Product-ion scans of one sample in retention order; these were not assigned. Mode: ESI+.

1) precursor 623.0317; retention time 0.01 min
strong (>30%): 477.9885 540.0049 558.0177 623.0325
medium (5-30%): 289.9406 331.9527 351.9608 393.9702 413.9767 415.9723 455.9886 457.9823 475.9934 541.0093

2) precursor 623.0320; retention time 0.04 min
strong (>30%): 477.9898 540.0065 558.0173 623.0324
medium (5-30%): 289.9428 331.9523 351.9604 393.9700 413.9772 415.9712 455.9872 457.9857 475.9934 541.0097

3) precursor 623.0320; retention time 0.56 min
strong (>30%): 477.9879 540.0056 558.0136 623.0312
medium (5-30%): 289.9433 331.9525 351.9598 393.9688 413.9757 415.9715 455.9887 457.9802 475.9916 541.0090

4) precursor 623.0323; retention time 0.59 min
strong (>30%): 477.9888 540.0065 558.0159 623.0320
medium (5-30%): 331.9538 351.9620 353.9523 393.9693 413.9777 415.9712 455.9882 457.9843 475.9937 541.0126

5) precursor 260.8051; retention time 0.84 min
strong (>30%): 110.0698 156.0753 235.1176
medium (5-30%): 111.0725 112.0854 129.1015 157.1062 162.1013 166.0600 207.1229 217.1081 236.1210 249.1453 253.1281

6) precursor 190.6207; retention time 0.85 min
strong (>30%): 110.0697 156.0755
medium (5-30%): 105.9613 107.9592 111.0726 129.1014 176.1176
weak (<5%): 95.0586 112.0753 157.0811 166.0587 167.9613

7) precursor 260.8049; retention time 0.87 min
strong (>30%): 110.0693 156.0755 191.0755 235.1174
medium (5-30%): 95.0577 112.0842 129.1004 130.0829 162.1000 192.0782 207.1230 217.1082 249.1437 253.1291

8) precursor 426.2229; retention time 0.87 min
strong (>30%): 156.0751 191.0747
medium (5-30%): 110.0693 207.1218 211.1189 219.0803 228.1460 235.1186 253.1281 254.1274 348.1763 359.1663 365.2038 426.2245

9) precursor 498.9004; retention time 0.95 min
strong (>30%): 158.9631 219.0819 226.9500
medium (5-30%): 191.0758 200.0380 364.2657 430.1996 432.2539 497.3038
weak (<5%): 177.0588 227.9538 345.1542 347.1594 363.1580

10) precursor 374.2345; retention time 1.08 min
strong (>30%): 229.1537 231.1230
medium (5-30%): 110.0698 129.1010 157.1071 183.1483 226.1549 230.1564 237.1338 238.1648 251.1568 254.1607 271.1866 374.2341

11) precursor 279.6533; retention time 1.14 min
strong (>30%): 197.1026 214.1286
medium (5-30%): 110.0693 112.0830 129.1007 155.0798 156.0728 175.1175 187.1064 221.0174 226.1274 243.1542 255.1446 271.1509

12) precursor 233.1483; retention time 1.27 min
strong (>30%): 110.0697 152.0698
medium (5-30%): 98.0224 99.0889 102.0533 110.0204 127.0867 129.1001 162.0999 175.1171 198.0753 207.1229 217.1072
weak (<5%): 136.0724

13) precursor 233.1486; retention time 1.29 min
strong (>30%): 110.0698
medium (5-30%): 110.0249 129.1006 152.0683 154.0755 162.1013 166.0611 207.1241 217.1074
weak (<5%): 111.0723 114.0527 130.0443 138.0620 155.0788

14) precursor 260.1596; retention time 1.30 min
strong (>30%): 130.0481
medium (5-30%): 102.0579 110.0694 129.1012 130.0838 131.0553 139.0839 141.0655 147.0742 147.1127 156.0745 195.1102 197.0902 244.1640

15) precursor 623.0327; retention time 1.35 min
strong (>30%): 477.9895 540.0053 558.0163 623.0323
medium (5-30%): 331.9537 351.9575 353.9533 393.9698 413.9760 415.9714 455.9873 457.9837 475.9957 541.0064

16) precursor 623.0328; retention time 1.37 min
strong (>30%): 477.9908 540.0059 558.0188 623.0320
medium (5-30%): 289.9429 331.9517 351.9596 393.9701 413.9775 415.9715 455.9877 457.9826 475.9946 541.0096

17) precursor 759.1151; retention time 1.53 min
strong (>30%): 121.0635 622.0284
medium (5-30%): 138.0893 623.0352
weak (<5%): 122.0688 140.0683 624.0294

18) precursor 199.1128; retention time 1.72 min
strong (>30%): 110.0700
medium (5-30%): 111.0713 156.0757 166.0599 178.1323
weak (<5%): 120.0791 138.0651 169.1318 181.1106 190.1344 197.0941 197.1275

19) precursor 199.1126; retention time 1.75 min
strong (>30%): 110.0698
medium (5-30%): 111.0713 156.0748 166.0610 178.1311 181.1086 197.1267
weak (<5%): 98.0577 120.0784 138.0641 154.0718 169.1316 175.1205 197.0938

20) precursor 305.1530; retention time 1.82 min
strong (>30%): 227.1133 244.1393
medium (5-30%): 136.0743 173.1259 185.0932 203.1022 209.1017 228.1158 245.1424
weak (<5%): 115.0866 155.1161 201.1214 202.1191 275.1529

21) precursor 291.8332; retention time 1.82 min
strong (>30%): 129.1007 147.1112 230.1384 244.1647 258.1331 276.1429
medium (5-30%): 130.0854 141.1014 212.1290 226.1551 231.0974 240.1309 245.1676 249.1576

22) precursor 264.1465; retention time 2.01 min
strong (>30%): 147.1107 244.1634
medium (5-30%): 110.0696 112.0853 120.0800 129.1014 130.0841 156.0772 157.1321 175.1176 183.1513 209.1209 226.1529 245.1680

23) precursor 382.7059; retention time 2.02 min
strong (>30%): 110.0699 187.1071 231.1243 254.1591
medium (5-30%): 129.1004 155.0833 156.0773 169.1295 185.1008 228.1309 237.1295 242.1240 283.1815 339.1799

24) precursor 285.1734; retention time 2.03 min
strong (>30%): 110.0710 203.1017 229.1010 253.1637 270.1917
medium (5-30%): 112.0843 115.0853 129.1005 152.0551 181.0962 183.1462 185.1004 211.1431 254.1653

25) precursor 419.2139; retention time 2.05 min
strong (>30%): 187.1067 197.1029 384.1982
medium (5-30%): 127.0834 129.1011 143.0817 155.0792 171.0757 175.1168 188.1096 214.1284 244.1278 356.2056 357.1803

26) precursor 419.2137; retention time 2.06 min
strong (>30%): 187.1065 197.1017 384.1980
medium (5-30%): 129.1016 155.0816 171.0741 188.1094 214.1279 228.1355 241.1324 263.1080 356.2056 357.1768 385.1976

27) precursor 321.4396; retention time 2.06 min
strong (>30%): 110.0699 129.1005 143.1174 175.1172 231.1236 261.1238
medium (5-30%): 136.0745 143.0813 171.0760 173.1280 176.1160 183.1487 233.1297 249.1330

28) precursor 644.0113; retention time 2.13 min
strong (>30%): 175.1192 203.1024 231.1241 244.1314 244.1633 330.1112 373.1730 457.2052 486.2175 487.2210 644.0145
medium (5-30%): 155.0781 543.2435 580.3171

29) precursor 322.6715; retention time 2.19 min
strong (>30%): 143.1163 173.1269
medium (5-30%): 116.0683 129.1004 143.0792 158.0904 159.0762 171.0747 174.1305 175.1172 187.0686 201.1229 231.1254 304.1602

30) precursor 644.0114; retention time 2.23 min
strong (>30%): 244.1652 330.1115 457.2024 580.3084
medium (5-30%): 147.1113 171.0768 175.1195 226.1538 245.1662 266.1151 300.1166 315.2029 458.2123 581.3116

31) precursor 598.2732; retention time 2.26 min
strong (>30%): 159.0765 240.1329 244.1273 262.1023 339.2018 414.2001
medium (5-30%): 141.0644 147.0742 187.0702 321.1898 430.2272 453.2467 511.2482 515.2237

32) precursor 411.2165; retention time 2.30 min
strong (>30%): 187.1064
medium (5-30%): 110.0700 127.0869 143.0795 155.0801 188.1081 228.1313 233.1324 244.1285 294.1521 311.1821 340.2095 357.1792 368.2024

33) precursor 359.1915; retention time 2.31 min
strong (>30%): 183.1480 189.0860
medium (5-30%): 129.1014 136.0740 143.1156 175.1175 190.0898 211.1452 261.1451
weak (<5%): 130.0480 143.0792 184.1537 197.1006 211.1087

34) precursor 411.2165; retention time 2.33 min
strong (>30%): 187.1070
medium (5-30%): 127.0854 129.1008 155.0800 171.0749 188.1089 228.1320 233.1325 244.1291 294.1563 311.1819 340.2117 357.1738 368.2051

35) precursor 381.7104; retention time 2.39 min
strong (>30%): 129.1001 136.0742 215.1380
medium (5-30%): 119.0469 137.0783 147.0423 181.0968 211.1195 239.1142 239.1491 240.0980 240.1328 343.2334 379.2056

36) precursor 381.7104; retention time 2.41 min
strong (>30%): 136.0742 215.1379
medium (5-30%): 119.0478 129.1007 137.0781 147.0426 181.0960 239.1124 239.1489 240.1336 292.1296 343.2358
weak (<5%): 257.1249 351.1654

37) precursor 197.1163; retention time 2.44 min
strong (>30%): 120.0791 153.1010
medium (5-30%): 98.0586 103.0520 112.0852 121.0816 125.0703 152.0695 154.0726 169.1310 175.1145 181.0950 185.1028 194.0905

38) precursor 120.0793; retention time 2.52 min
strong (>30%): 103.0528
medium (5-30%): 102.0452 104.0555 118.0621 120.0790

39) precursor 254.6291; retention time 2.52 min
strong (>30%): 110.0700 195.1131 227.1124
medium (5-30%): 111.0746 120.0795 129.1004 136.0749 141.0668 143.1183 156.0764 157.0773 209.1028 223.1515 252.1589

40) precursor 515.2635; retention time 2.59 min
strong (>30%): 110.0696 129.1014 244.1649
medium (5-30%): 147.1132 155.0893 217.1340 226.1540 245.1676 248.1509 266.1603 277.0854 369.1082 395.2043 515.2682

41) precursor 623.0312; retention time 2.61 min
strong (>30%): 477.9902 540.0060 623.0327
medium (5-30%): 331.9542 351.9609 393.9693 413.9755 415.9723 455.9869 475.9940 541.0073 558.0166
weak (<5%): 353.9576 478.9871

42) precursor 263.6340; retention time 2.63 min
strong (>30%): 110.0697 227.1129
medium (5-30%): 120.0788 141.0641 143.1172 156.0750 157.1312 166.0590 181.1077 209.1014 228.1181 234.1260 244.1647 251.1463

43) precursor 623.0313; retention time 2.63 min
strong (>30%): 477.9893 540.0067 558.0181 623.0308
medium (5-30%): 289.9409 331.9520 351.9584 393.9701 413.9767 415.9721 455.9869 457.9831 475.9951 541.0087

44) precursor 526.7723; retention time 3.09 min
strong (>30%): 203.1011
medium (5-30%): 110.0695 166.0549 178.1339 204.1020 223.1541 224.1557 240.1324 244.1664 251.1487 279.1336 341.2183 361.1986 379.2061

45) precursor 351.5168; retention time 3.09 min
strong (>30%): 110.0696 223.1546 251.1497
medium (5-30%): 120.0777 129.1005 143.1149 147.0787 175.1163 178.1324 187.1083 203.1024 239.1449 240.1331 242.1464

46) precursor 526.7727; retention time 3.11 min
strong (>30%): 203.1012 223.1537
medium (5-30%): 110.0692 138.0673 178.1295 204.1048 239.1480 240.1333 244.1669 251.1505 341.2178 361.1956 379.2066 507.3049

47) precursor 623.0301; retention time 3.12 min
strong (>30%): 477.9884 540.0063 558.0159 623.0322
medium (5-30%): 289.9446 331.9528 351.9577 393.9708 413.9741 415.9710 455.9867 457.9814 475.9941 541.0063

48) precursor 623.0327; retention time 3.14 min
strong (>30%): 477.9897 540.0062 623.0304
medium (5-30%): 289.9445 331.9521 351.9631 393.9691 413.9764 415.9715 455.9870 457.9794 475.9930 541.0085 558.0170

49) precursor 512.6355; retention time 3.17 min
strong (>30%): 129.1013 147.0734 203.1021 244.1302 270.1926 302.1327
medium (5-30%): 110.0711 127.0836 155.0810 227.0999 231.1225 244.1635 260.1216 313.1488

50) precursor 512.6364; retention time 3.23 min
strong (>30%): 155.0813 203.1026 244.1297 260.1235
medium (5-30%): 110.0696 127.0849 129.1006 147.0755 226.1561 227.1030 231.1240 242.1148 254.1495 270.1899

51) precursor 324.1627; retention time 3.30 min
strong (>30%): 272.1345
medium (5-30%): 110.0695 120.0795 129.0997 183.1478 200.1475 210.0880 213.0852 229.1539 231.1240 249.1326 255.1063 271.1490 273.1344

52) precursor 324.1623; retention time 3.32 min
strong (>30%): 272.1345
medium (5-30%): 183.1484 200.1503 210.0881 213.0872 229.1528 255.1083 271.1509 273.1373
weak (<5%): 110.0696 112.0854 129.1005 178.0891 231.1234

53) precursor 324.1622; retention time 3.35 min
strong (>30%): 272.1343
medium (5-30%): 178.0892 183.1483 200.1493 210.0875 213.0860 229.1530 255.1086 271.1499 273.1371
weak (<5%): 112.0854 183.1242 227.1125 269.1613

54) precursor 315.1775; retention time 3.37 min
strong (>30%): 130.0637 169.0958 298.1537
medium (5-30%): 110.0697 120.0780 129.1013 131.0668 159.0900 167.0813 170.0588 170.1011 186.1236 299.1548 315.1810

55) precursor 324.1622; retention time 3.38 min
strong (>30%): 272.1343
medium (5-30%): 178.0886 183.1477 200.1491 210.0885 213.0864 229.1533 255.1081 269.1609 271.1505 273.1367
weak (<5%): 112.0857 183.1226 292.1623

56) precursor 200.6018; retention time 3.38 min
strong (>30%): 110.0698 120.0789
medium (5-30%): 103.0528 121.0832 162.1020 170.0609
weak (<5%): 95.0571 107.0469 111.0739 129.0999 130.0632 132.0798 138.0667 166.0585

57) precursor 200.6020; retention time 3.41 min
strong (>30%): 110.0697 120.0792
medium (5-30%): 103.0526 121.0828 162.1017 166.0610
weak (<5%): 111.0702 156.0752 170.0593

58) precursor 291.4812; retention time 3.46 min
strong (>30%): 110.0698 129.1012 227.1127
medium (5-30%): 104.0516 111.0717 143.0807 156.0761 181.1082 191.0839 209.1018 228.1143
weak (<5%): 120.0796 136.0757 240.1339

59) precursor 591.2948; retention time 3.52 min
strong (>30%): 110.0697 185.0912 223.1545 251.1495 332.1455
medium (5-30%): 129.1016 155.0806 171.0755 235.0928 244.1273 424.7172 430.2294 431.2305 591.2978

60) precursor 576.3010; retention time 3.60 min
strong (>30%): 217.1172 314.1699
medium (5-30%): 110.0700 155.0910 235.1178 266.1235 315.1695 363.1768 405.7216 419.7195 420.2200 500.2372 573.3141 576.3016

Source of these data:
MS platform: maXis
Study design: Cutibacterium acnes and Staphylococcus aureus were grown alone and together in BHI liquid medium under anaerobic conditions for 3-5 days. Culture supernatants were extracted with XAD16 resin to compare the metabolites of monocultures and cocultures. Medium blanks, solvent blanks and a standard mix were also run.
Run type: medium control
Medium: BHI liquid medium
Method: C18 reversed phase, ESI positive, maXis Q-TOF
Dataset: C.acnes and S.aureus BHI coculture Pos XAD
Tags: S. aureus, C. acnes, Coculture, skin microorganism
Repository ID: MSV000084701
